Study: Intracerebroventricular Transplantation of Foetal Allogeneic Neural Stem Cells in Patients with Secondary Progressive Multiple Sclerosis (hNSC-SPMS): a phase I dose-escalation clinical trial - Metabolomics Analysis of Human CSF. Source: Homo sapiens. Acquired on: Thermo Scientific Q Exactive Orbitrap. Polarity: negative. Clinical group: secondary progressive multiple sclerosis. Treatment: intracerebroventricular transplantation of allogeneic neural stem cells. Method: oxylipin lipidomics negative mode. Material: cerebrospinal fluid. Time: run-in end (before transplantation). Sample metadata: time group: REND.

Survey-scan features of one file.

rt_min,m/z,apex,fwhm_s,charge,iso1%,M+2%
3.37,657.1586,4.2e4,106,-,-,-
3.38,363.9248,2.9e5,10,-,-,-
3.38,330.9526,1.4e5,6,-,-,-
3.38,510.1194,1.2e5,94,-,-,-
3.38,530.0425,3.1e5,4,-,-,-
3.38,382.0027,2.7e5,9,-,-,-
3.38,381.9664,2.4e5,6,-,-,-
3.38,340.9816,1.8e5,5,-,-,-
3.38,433.9644,1.6e5,6,-,-,-
3.38,536.0341,1.4e5,3,-,-,-
3.38,485.9966,1.3e5,4,-,-,-
3.39,224.6708,3.0e5,2,-,-,-
3.39,411.2386,2.8e5,3,-,-,-
3.39,383.0105,2.0e5,5,-,-,-
3.39,146.9600,1.9e5,3,-,-,-
3.39,375.0239,1.5e5,4,-,-,-
3.39,166.0430,1.5e5,3,-,-,-
3.39,150.0078,3.3e5,3,-,-,-
3.39,339.9843,3.1e5,6,-,-,-
3.39,242.0384,3.0e5,3,-,-,-
3.39,600.0260,2.5e5,4,1,45,-
3.39,243.0353,2.4e5,3,-,-,-
3.39,221.0484,2.3e5,2,-,-,-
3.39,357.0138,2.1e5,3,-,-,-
3.39,531.0440,1.8e5,3,-,-,-
3.39,608.0363,1.8e5,3,-,-,-
3.39,192.9806,1.7e5,3,-,-,-
3.39,321.9819,1.6e5,4,-,-,-
3.39,439.9223,1.4e5,4,-,-,-
3.39,158.9776,1.3e5,111,-,-,-
3.40,310.9893,3.1e5,3,-,-,-
3.40,277.0335,2.5e5,3,-,-,-
3.40,284.0850,2.2e5,2,-,-,-
3.40,351.0343,2.2e5,2,-,-,-
3.40,222.3161,1.5e5,3,-,-,-
3.40,199.1332,1.3e5,20,-,-,-
3.40,203.0597,1.2e5,56,-,-,-
3.40,609.0382,1.2e5,3,-,-,-
3.40,445.0845,1.7e5,6,-,-,-
3.40,164.9265,1.6e5,98,-,-,-
3.40,135.0445,9.7e4,11,-,-,-
3.41,206.9958,3.0e5,3,-,-,-
3.41,315.0751,2.3e5,5,-,-,-
3.41,218.9821,2.9e5,107,-,-,-
3.41,463.2341,2.6e5,4,-,-,-
3.41,484.9995,2.4e5,5,-,-,-
3.41,406.9715,1.7e5,3,-,-,-
3.41,151.0052,1.5e5,5,-,-,-
3.41,384.9498,1.5e5,3,-,-,-
3.41,173.1175,1.3e5,9,-,-,-
3.41,146.9818,8.9e4,5,-,-,-
3.42,510.1192,1.4e5,20,-,-,-
3.42,779.3652,8.9e4,2,-,-,-
3.43,353.0131,1.3e5,3,-,-,-
3.43,146.9223,1.3e5,6,-,-,-
3.43,143.0702,1.2e5,31,-,-,-
3.43,123.0551,9.6e4,26,-,-,-
3.43,145.0495,8.3e4,32,-,-,-
3.43,159.0652,5.7e4,28,-,-,-
3.43,409.9699,5.5e4,2,-,-,-
3.43,336.9896,1.2e5,4,-,-,-
3.43,327.0339,1.1e5,4,-,-,-
3.43,126.0548,9.8e4,56,-,-,-
3.43,297.9930,7.6e4,2,-,-,-
3.43,308.0344,7.2e4,2,-,-,-
3.43,173.0811,7.1e4,30,-,-,-
3.43,301.0340,5.7e4,2,-,-,-
3.44,375.9499,2.3e5,10,-,-,-
3.44,294.9939,1.4e5,3,-,-,-
3.44,655.1595,1.2e5,58,1,59,-
3.44,120.0554,1.2e5,19,-,-,-
3.44,131.0702,8.1e4,38,-,-,-
3.44,201.0376,7.3e4,26,-,-,-
3.44,371.9578,6.9e4,2,-,-,-
3.44,150.0116,6.1e4,3,-,-,-
3.44,121.0394,5.9e4,20,-,-,-
3.44,365.9214,1.9e5,11,-,-,-
3.44,374.9536,1.3e5,7,-,-,-
3.44,398.0338,1.2e5,4,-,-,-
3.44,423.9357,9.3e4,6,-,-,-
3.44,167.0817,5.2e4,3,-,-,-
3.44,166.0864,5.1e4,3,-,-,-
3.44,754.0958,4.1e4,2,-,-,-
3.44,144.9582,4.0e4,12,-,-,-
3.44,163.0866,3.8e4,4,-,-,-
3.45,191.0190,1.6e5,30,-,-,-
3.45,505.9800,8.3e4,5,-,-,-
3.45,364.9244,5.3e4,2,-,-,-
3.45,152.0706,4.7e4,2,-,-,-
3.45,367.9180,3.9e4,3,-,-,-
3.45,430.0060,1.4e5,6,1,23,-
3.45,500.0911,5.1e4,3,-,-,-
3.45,284.0852,5.1e4,3,-,-,-
3.45,363.0427,4.1e4,4,-,-,-
3.45,154.9461,2.9e4,6,-,-,-
3.46,243.1601,3.2e5,4,1,17,-
3.46,225.3771,7.9e4,3,-,-,-
3.46,730.1792,4.3e4,7,1,66,-
3.46,239.9493,3.9e4,14,-,-,-
3.46,743.1399,3.3e4,27,-,-,-
